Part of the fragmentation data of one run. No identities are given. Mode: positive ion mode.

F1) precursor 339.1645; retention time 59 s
TRACE, ≤ 5 %: 53.0169
MINOR, 5–25 %: 322.1378 335.9130
DOMINANT, > 60 %: 339.1639

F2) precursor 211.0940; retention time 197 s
TRACE, ≤ 5 %: 65.0972 67.0545 71.0058 79.0544 83.9143 109.1007
MINOR, 5–25 %: 70.0653 80.9803 81.0335 91.0543 95.0488 97.0650 98.0601 109.0649 119.0851 151.1118 179.0333 193.1228
DOMINANT, > 60 %: 211.0941

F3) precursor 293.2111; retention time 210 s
MINOR, 5–25 %: 67.0545 69.0701 71.0860 81.0336 81.0701 86.0964 93.0695 95.0491 95.0856 99.0805 109.0647 109.1015 117.0698 119.0858 120.0806 123.0802 125.0959 131.0851 145.1010 159.1165 161.0954 163.1120 177.1272 229.0757 257.1890 275.1995
MAJOR, 25–60 %: 293.2085
DOMINANT, > 60 %: 151.1118

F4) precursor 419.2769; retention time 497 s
TRACE, ≤ 5 %: 69.0700 70.9302
MINOR, 5–25 %: 389.2661
DOMINANT, > 60 %: 387.2498 419.2707

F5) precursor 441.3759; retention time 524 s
TRACE, ≤ 5 %: 52.9532 83.0856 95.0857 189.1967
MINOR, 5–25 %: 69.0702 81.0701 121.0650 149.0964 173.0961 229.1586
DOMINANT, > 60 %: 441.3742

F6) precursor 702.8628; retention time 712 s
MINOR, 5–25 %: 294.9386 362.9252
MAJOR, 25–60 %: 90.9766 158.9640
DOMINANT, > 60 %: 226.9513

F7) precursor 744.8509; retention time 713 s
TRACE, ≤ 5 %: 121.0952 127.0247
MINOR, 5–25 %: 90.9766 158.9637 264.2262 551.9481 648.1500 692.1709
MAJOR, 25–60 %: 64.9778 336.9273
DOMINANT, > 60 %: 200.9521

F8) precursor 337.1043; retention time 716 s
MINOR, 5–25 %: 60.9366 82.9087 98.8806 109.1324 200.9516 237.8899 244.2966 250.0249 271.1505
DOMINANT, > 60 %: 64.9777 337.1047

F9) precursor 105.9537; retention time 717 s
MINOR, 5–25 %: 60.9869 78.9972 99.0032
MAJOR, 25–60 %: 64.9276
DOMINANT, > 60 %: 97.0076

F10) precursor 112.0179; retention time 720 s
MINOR, 5–25 %: 98.0072 106.9629
MAJOR, 25–60 %: 89.0019
DOMINANT, > 60 %: 70.9421 88.9524

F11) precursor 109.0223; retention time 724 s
TRACE, ≤ 5 %: 77.0013
MINOR, 5–25 %: 85.9455
MAJOR, 25–60 %: 86.0064
DOMINANT, > 60 %: 67.9352

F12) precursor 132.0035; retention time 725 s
TRACE, ≤ 5 %: 73.0286 100.0243
MINOR, 5–25 %: 89.0020 97.0095 98.0072 99.0032 108.9583 115.9639
MAJOR, 25–60 %: 62.9295 88.0043 90.9033 121.9661 122.0192
DOMINANT, > 60 %: 72.9374 90.9477 113.9637

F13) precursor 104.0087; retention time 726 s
TRACE, ≤ 5 %: 60.9869
MINOR, 5–25 %: 78.9972 99.0032
MAJOR, 25–60 %: 62.9295
DOMINANT, > 60 %: 97.0076

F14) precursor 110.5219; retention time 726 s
TRACE, ≤ 5 %: 90.9476
MINOR, 5–25 %: 77.9989 88.0041 96.0092 97.0094
DOMINANT, > 60 %: 87.0041

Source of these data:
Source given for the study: environmental samples
Instrument: Q Exactive
Method: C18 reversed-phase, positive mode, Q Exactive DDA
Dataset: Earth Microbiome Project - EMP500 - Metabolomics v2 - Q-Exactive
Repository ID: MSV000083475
